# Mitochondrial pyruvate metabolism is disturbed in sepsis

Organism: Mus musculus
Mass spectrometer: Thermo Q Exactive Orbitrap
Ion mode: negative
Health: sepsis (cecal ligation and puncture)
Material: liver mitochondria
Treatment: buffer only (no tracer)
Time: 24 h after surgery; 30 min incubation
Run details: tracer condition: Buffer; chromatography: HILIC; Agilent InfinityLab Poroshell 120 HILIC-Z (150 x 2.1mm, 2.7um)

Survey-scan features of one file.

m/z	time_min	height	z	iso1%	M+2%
393.293	31.20	6.4e5	-	-	-
443.348	31.21	8.0e5	-	-	-
213.074	31.21	5.6e5	-	-	-
459.379	31.22	8.9e5	-	-	-
824.602	31.22	6.2e5	1	61	-
556.386	31.23	1.3e6	1	38	-
116.928	31.24	1.1e7	-	-	-
116.921	31.24	6.1e6	-	-	-
327.244	31.24	1.6e6	-	-	-
98.939	31.24	1.1e6	-	-	-
394.262	31.24	8.0e5	-	-	-
70.166	31.24	7.9e5	-	-	-
114.934	31.24	7.0e5	-	-	-
447.343	31.24	5.6e5	-	-	-
561.305	31.24	4.8e5	-	-	-
378.336	31.25	2.2e6	-	-	-
653.455	31.25	1.0e6	1	47	-
303.222	31.26	5.2e6	1	21	-
385.234	31.26	1.4e6	1	22	-
303.215	31.26	9.9e5	-	-	-
731.630	31.26	8.3e5	1	50	-
800.602	31.26	7.2e5	-	-	-
330.242	31.26	6.0e5	-	-	-
454.353	31.26	6.0e5	-	-	-
413.235	31.27	1.3e6	1	21	-
75.810	31.27	1.2e6	-	-	-
827.568	31.27	1.0e6	-	-	-
399.219	31.27	8.9e5	-	-	-
213.074	31.28	5.3e5	-	-	-
630.458	31.28	5.0e5	-	-	-
524.278	31.29	8.4e6	-	-	-
116.921	31.29	6.9e6	-	-	-
341.204	31.29	3.6e6	-	-	-
113.926	31.29	3.2e6	-	-	-
340.211	31.29	2.7e6	-	-	-
170.119	31.29	2.1e6	-	-	-
369.239	31.29	1.9e6	-	-	-
128.950	31.29	1.8e6	-	-	-
304.226	31.29	1.4e6	-	-	-
682.577	31.29	8.5e5	-	-	-
212.070	31.29	6.3e5	-	-	-
507.372	31.29	4.7e5	-	-	-
327.299	31.29	4.5e5	-	-	-
131.944	31.30	4.0e6	-	-	-
387.321	31.30	3.8e6	-	-	-
280.225	31.30	7.1e5	-	-	-
393.293	31.30	6.0e5	-	-	-
342.271	31.30	5.8e5	-	-	-
212.069	31.30	5.7e5	-	-	-
363.276	31.30	4.8e5	-	-	-
425.337	31.31	2.5e6	1	34	-
559.308	31.32	1.4e6	-	-	-
306.242	31.32	1.2e6	-	-	-
651.529	31.32	5.0e5	-	-	-
339.198	31.32	5.0e5	-	-	-
923.501	31.33	7.6e6	1	46	12
388.324	31.33	8.9e5	-	-	-
269.284	31.33	6.6e5	-	-	-
303.248	31.33	6.1e5	-	-	-
483.295	31.33	6.0e5	-	-	-
550.458	31.33	4.9e5	-	-	-
776.602	31.33	4.6e5	-	-	-
303.242	31.34	4.5e6	-	-	-
341.268	31.34	2.1e6	-	-	-
339.299	31.34	2.0e6	-	-	-
303.218	31.34	1.7e6	-	-	-
303.245	31.34	1.6e6	-	-	-
259.235	31.34	9.0e5	-	-	-
403.157	31.34	8.5e5	-	-	-
303.212	31.34	7.3e5	-	-	-
465.285	31.34	6.1e5	-	-	-
303.287	31.34	5.6e5	-	-	-
116.928	31.35	9.5e6	-	-	-
609.480	31.35	3.5e6	1	16	-
461.750	31.35	1.6e6	-	-	-
72.717	31.35	1.2e6	-	-	-
379.156	31.35	1.1e6	-	-	-
102.932	31.35	8.0e5	-	-	-
145.014	31.35	6.8e5	-	-	-
586.483	31.35	5.9e5	-	-	-
800.649	31.35	5.0e5	-	-	-
199.097	31.35	4.9e5	-	-	-
326.240	31.35	4.7e5	-	-	-
389.235	31.36	2.4e6	-	-	-
342.208	31.36	9.3e5	-	-	-
331.226	31.36	7.0e5	-	-	-
265.147	31.36	6.6e5	-	-	-
259.242	31.36	6.5e5	-	-	-
311.167	31.36	6.0e5	-	-	-
526.284	31.36	5.0e5	-	-	-
213.073	31.36	4.6e5	-	-	-
493.364	31.37	2.6e6	1	33	-
650.526	31.37	1.9e6	-	-	-
441.285	31.37	6.4e5	-	-	-
828.571	31.37	6.2e5	-	-	-
635.507	31.38	1.3e7	1	40	12
339.207	31.38	1.2e7	-	-	-
280.227	31.38	1.8e6	-	-	-
532.388	31.38	1.4e6	1	50	-
605.455	31.38	1.1e6	1	44	-
556.433	31.38	1.1e6	-	-	-
629.454	31.38	8.3e5	-	-	-
455.421	31.38	7.1e5	-	-	-
530.384	31.38	6.4e5	-	-	-
147.030	31.38	6.2e5	-	-	-
303.370	31.38	5.6e5	-	-	-
341.214	31.38	5.0e5	-	-	-
409.342	31.38	4.4e5	-	-	-
500.277	31.39	5.8e6	1	29	-
303.224	31.39	4.0e6	-	-	-
749.592	31.39	2.9e6	1	55	15
525.281	31.39	2.5e6	-	-	-
461.248	31.39	2.3e6	1	18	-
280.228	31.39	1.6e6	-	-	-
375.219	31.39	1.4e6	-	-	-
282.239	31.39	8.8e5	-	-	-
319.226	31.39	6.6e5	-	-	-
628.363	31.39	6.6e5	1	49	-
341.278	31.39	5.8e5	-	-	-
279.868	31.39	5.5e5	-	-	-
370.243	31.39	5.2e5	-	-	-
340.303	31.39	5.0e5	-	-	-
116.928	31.39	1.0e7	-	-	-
295.227	31.39	8.2e5	-	-	-
411.321	31.39	7.6e5	-	-	-
213.074	31.39	6.2e5	-	-	-
607.542	31.39	5.6e5	-	-	-
116.921	31.40	7.4e6	-	-	-
649.523	31.40	4.0e6	-	-	-
279.244	31.40	3.3e6	-	-	-
325.236	31.40	1.9e6	-	-	-
110.976	31.40	1.8e6	-	-	-
317.205	31.40	1.8e6	-	-	-
204.087	31.40	9.3e5	-	-	-
390.238	31.40	5.2e5	-	-	-
279.224	31.41	1.0e7	-	-	-
161.045	31.41	7.3e6	-	-	-
367.242	31.41	6.0e6	1	18	-
99.926	31.41	5.5e6	-	-	-
132.923	31.41	5.3e6	-	-	-
113.926	31.41	3.2e6	-	-	-
117.919	31.41	1.7e6	-	-	-
96.960	31.41	5.6e5	-	-	-
559.408	31.41	5.5e5	-	-	-
116.928	31.42	1.1e7	-	-	-
279.225	31.43	7.6e6	-	-	-
459.295	31.43	6.7e5	-	-	-
582.459	31.43	5.1e5	-	-	-
469.437	31.44	8.9e5	-	-	-
318.208	31.44	5.0e5	-	-	-
315.208	31.45	5.4e6	1	22	-
725.593	31.45	2.7e6	1	59	15
803.569	31.45	8.2e5	1	58	-
277.877	31.45	4.5e5	-	-	-
611.507	31.46	1.1e7	1	41	9
476.278	31.46	4.5e6	1	26	-
625.523	31.46	3.4e6	1	50	-
405.267	31.46	1.7e6	-	-	-
280.245	31.46	1.3e6	-	-	-
279.356	31.46	7.7e5	-	-	-
562.483	31.46	7.2e5	-	-	-
462.333	31.46	6.3e5	-	-	-
677.583	31.46	6.2e5	-	-	-
306.241	31.46	5.4e5	-	-	-
534.385	31.46	5.0e5	-	-	-
435.316	31.46	4.9e5	-	-	-
683.545	31.46	4.9e5	-	-	-
279.271	31.46	4.7e5	-	-	-
361.234	31.47	1.9e6	1	25	-
581.455	31.47	1.1e6	-	-	-
402.311	31.47	5.1e5	-	-	-
278.599	31.47	5.0e5	-	-	-
327.271	31.48	6.1e5	-	-	-
279.225	31.49	6.2e6	1	19	-
369.274	31.50	8.4e5	-	-	-
406.270	31.50	5.5e5	-	-	-
433.319	31.51	1.3e6	-	-	-
133.924	31.51	6.7e5	-	-	-
117.925	31.51	5.8e5	-	-	-
393.293	31.51	5.4e5	-	-	-
326.268	31.53	2.7e6	-	-	-
430.364	31.53	5.3e5	-	-	-
481.299	31.53	5.1e5	-	-	-
279.225	31.54	4.0e6	-	-	-
386.289	31.54	1.5e6	1	25	-
99.009	31.54	8.9e5	-	-	-
212.070	31.54	6.7e5	-	-	-
337.284	31.55	1.6e6	-	-	-
116.928	31.56	1.1e7	-	-	-
445.319	31.56	8.0e5	-	-	-
416.310	31.56	7.2e5	-	-	-
578.490	31.56	4.7e5	-	-	-
414.313	31.57	2.3e6	-	-	-
101.934	31.57	2.2e6	-	-	-
658.578	31.57	2.2e6	1	49	12
100.926	31.57	7.2e5	-	-	-
283.238	31.57	6.6e5	-	-	-
424.342	31.58	1.3e6	-	-	-
440.364	31.58	1.1e6	-	-	-
458.367	31.58	7.0e5	-	-	-
470.367	31.58	6.5e5	-	-	-
212.070	31.58	6.1e5	-	-	-
267.232	31.59	8.7e6	1	18	-
609.489	31.59	9.3e5	1	51	-
457.364	31.61	2.4e6	-	-	-
469.364	31.61	1.9e6	-	-	-
655.421	31.61	5.8e5	1	49	-
461.290	31.62	6.1e5	-	-	-
212.080	31.63	4.8e5	-	-	-
437.290	31.67	4.7e5	-	-	-
378.336	31.68	5.7e6	1	24	-
113.022	31.68	8.3e5	-	-	-
414.332	31.68	7.2e5	-	-	-
311.294	31.68	4.6e5	-	-	-
455.384	31.70	6.1e6	1	27	4
413.289	31.70	4.7e6	1	24	-
695.311	31.70	2.9e6	1	37	-
459.379	31.70	1.0e6	-	-	-
481.400	31.70	9.9e5	1	31	-
393.292	31.70	5.3e5	-	-	-
238.217	31.72	4.5e5	-	-	-
661.523	31.73	2.4e6	-	-	-
431.340	31.73	8.7e5	1	44	37
99.009	31.73	7.8e5	-	-	-
365.223	31.74	7.7e5	-	-	-
675.538	31.75	6.5e5	1	46	-
775.607	31.75	5.2e5	1	65	-
393.347	31.76	2.1e6	-	-	-
662.526	31.76	1.1e6	1	24	-
634.578	31.77	3.8e6	1	40	15
585.489	31.77	1.5e6	1	43	-
332.269	31.77	1.1e6	-	-	-
132.942	31.77	1.1e6	-	-	-
535.473	31.77	9.2e5	-	-	-
266.175	31.77	4.7e5	-	-	-
483.416	31.77	4.7e5	-	-	-
161.045	31.78	7.8e6	-	-	-
116.921	31.78	6.5e6	-	-	-
315.252	31.78	3.6e6	-	-	-
389.245	31.78	1.7e6	1	25	-
891.527	31.78	1.2e6	1	55	-
99.009	31.78	8.7e5	-	-	-
213.074	31.78	6.8e5	-	-	-
314.269	31.78	5.1e5	-	-	-
215.032	31.78	4.9e5	-	-	-
354.263	31.78	6.2e5	-	-	-
651.604	31.79	1.5e6	1	61	-
288.229	31.79	1.1e6	-	-	-
147.030	31.79	6.9e5	-	-	-
355.156	31.79	6.6e5	-	-	-
149.045	31.79	6.5e5	-	-	-
256.118	31.79	5.1e5	-	-	-
124.040	31.79	4.8e5	-	-	-
239.059	31.79	4.5e5	-	-	-
355.294	31.80	3.7e6	1	21	-
779.569	31.80	9.9e5	-	-	-
653.583	31.80	9.4e5	1	53	-
417.284	31.80	9.0e5	-	-	-
383.255	31.80	7.0e5	-	-	-
435.335	31.80	7.0e5	-	-	-
435.295	31.80	6.5e5	-	-	-
254.048	31.80	5.7e5	-	-	-
293.205	31.80	5.4e5	-	-	-
391.242	31.80	5.4e5	-	-	-
561.489	31.81	5.7e6	1	45	12
609.510	31.81	2.0e6	1	35	-
258.239	31.81	8.3e5	-	-	-
504.393	31.81	6.2e5	-	-	-
302.240	31.81	5.6e5	-	-	-
665.583	31.81	5.5e5	-	-	-
393.291	31.81	5.3e5	-	-	-
701.593	31.82	4.6e6	1	46	14
337.234	31.82	3.0e6	1	23	-
533.455	31.82	1.9e6	1	33	-
256.243	31.82	1.7e6	-	-	-
291.208	31.82	1.5e6	-	-	-
651.539	31.82	1.2e6	1	59	-
583.471	31.82	6.4e5	-	-	-
1014.803	31.82	5.6e5	1	65	-
601.523	31.83	6.2e6	1	43	-
637.523	31.83	3.8e6	1	43	-
365.235	31.83	2.8e6	-	-	-
351.219	31.83	1.8e6	1	20	-
414.357	31.83	1.6e6	-	-	-
611.537	31.83	1.3e6	-	-	-
256.424	31.83	5.1e5	-	-	-
612.508	31.83	4.6e5	-	-	-
116.928	31.84	8.2e6	-	-	-
256.229	31.84	2.4e6	-	-	-
307.254	31.84	2.3e6	-	-	-
601.411	31.84	1.1e6	-	-	-
255.788	31.84	6.2e5	-	-	-
780.572	31.84	5.5e5	-	-	-
382.261	31.84	5.3e5	-	-	-
254.680	31.84	5.1e5	-	-	-
560.310	31.84	4.6e5	-	-	-
196.170	31.84	4.6e5	-	-	-
530.372	31.85	5.2e5	-	-	-
182.118	31.85	4.8e5	-	-	-
116.921	31.86	6.5e6	-	-	-
301.237	31.86	2.6e6	-	-	-
255.273	31.86	9.5e5	-	-	-
255.125	31.86	9.3e5	-	-	-
316.255	31.86	8.0e5	-	-	-
72.993	31.86	4.8e5	-	-	-
256.245	31.87	8.4e5	-	-	-
602.414	31.87	4.8e5	-	-	-
481.330	31.88	2.4e6	1	30	44
341.223	31.88	1.1e6	-	-	-
255.340	31.88	1.0e6	-	-	-
659.547	31.88	7.2e5	-	-	-
415.361	31.88	5.6e5	-	-	-
381.258	31.89	2.1e6	-	-	-
751.608	31.89	9.1e5	1	69	-
597.368	31.89	4.5e5	-	-	-
455.421	31.90	1.7e6	1	37	-
255.252	31.90	7.4e5	-	-	-
305.238	31.90	6.8e5	-	-	-
893.653	31.90	4.9e5	-	-	-
584.355	31.91	6.4e5	-	-	-
255.267	31.91	5.5e5	-	-	-
366.238	31.91	5.2e5	-	-	-
255.261	31.91	5.1e5	-	-	-
653.620	31.91	4.9e5	-	-	-
463.288	31.92	1.0e6	1	35	-
440.348	31.92	6.0e5	-	-	-
239.077	31.92	4.5e5	-	-	-
426.340	31.93	4.9e5	-	-	-
486.390	31.94	7.3e5	-	-	-
558.420	31.94	6.4e5	-	-	-
603.530	31.94	5.2e5	-	-	-
396.311	31.96	4.9e5	-	-	-
293.247	31.97	1.1e6	1	25	-
471.380	31.97	4.4e5	-	-	-
439.317	31.97	1.6e6	1	26	-
328.284	31.97	4.8e5	-	-	-
425.337	31.98	1.9e6	-	-	-
568.506	31.98	8.4e5	1	40	-
326.268	31.99	1.5e6	1	22	-
257.239	32.01	6.3e6	-	-	-
381.347	32.01	1.1e6	-	-	-
417.324	32.01	7.6e5	-	-	-
212.069	32.01	5.5e5	-	-	-
441.369	32.02	1.2e6	-	-	-
172.966	32.04	4.5e5	-	-	-
481.400	32.05	1.0e6	-	-	-
537.488	32.06	8.4e6	1	40	8
331.266	32.06	6.4e6	1	17	-
393.284	32.06	1.1e6	-	-	-
99.009	32.06	8.9e5	-	-	-
147.030	32.06	5.6e5	-	-	-
559.471	32.06	5.2e5	-	-	-
281.236	32.07	1.7e6	1	31	-
583.352	32.07	1.6e6	-	-	-
492.380	32.07	5.8e5	-	-	-
806.587	32.07	5.3e5	-	-	-
212.070	32.07	5.1e5	-	-	-
491.359	32.07	5.1e5	-	-	-
729.614	32.07	4.7e5	-	-	-
282.242	32.08	9.9e5	-	-	-
473.359	32.08	8.1e5	-	-	-
685.562	32.09	5.8e5	-	-	-
576.430	32.09	4.6e5	-	-	-
337.321	32.10	3.5e6	1	24	-
327.252	32.10	1.6e6	1	22	-
615.530	32.10	1.2e6	-	-	-
317.223	32.11	3.0e6	1	23	-
282.259	32.11	7.2e5	-	-	-
443.300	32.11	5.1e5	-	-	-
116.928	32.12	1.0e7	-	-	-
116.921	32.12	6.1e6	-	-	-
355.262	32.12	2.1e6	1	25	-
70.314	32.12	1.3e6	-	-	-
377.235	32.12	1.2e6	-	-	-
341.268	32.12	8.8e5	-	-	-
393.294	32.12	6.5e5	-	-	-
461.311	32.12	4.8e5	-	-	-
745.608	32.12	4.6e5	1	68	-
613.523	32.13	1.3e7	1	42	2
627.539	32.13	4.1e6	1	39	9
727.608	32.13	3.8e6	-	-	-
805.585	32.13	1.0e6	-	-	-
501.327	32.13	6.0e5	-	-	-
679.635	32.13	5.0e5	1	49	-
314.245	32.13	4.6e5	-	-	-
499.330	32.14	1.8e6	-	-	-
319.220	32.14	9.5e5	-	-	-
391.250	32.15	1.8e6	-	-	-
281.232	32.15	8.4e5	-	-	-
586.490	32.15	6.0e5	-	-	-
508.349	32.15	5.3e5	-	-	-
147.030	32.15	5.1e5	-	-	-
281.257	32.16	3.4e6	1	22	-
281.259	32.16	1.2e6	-	-	-
775.453	32.16	7.1e5	-	-	-
281.264	32.16	6.8e5	-	-	-
558.402	32.16	5.4e5	-	-	-
284.258	32.17	7.8e5	-	-	-
500.333	32.17	5.9e5	-	-	-
281.240	32.17	4.4e6	1	21	6
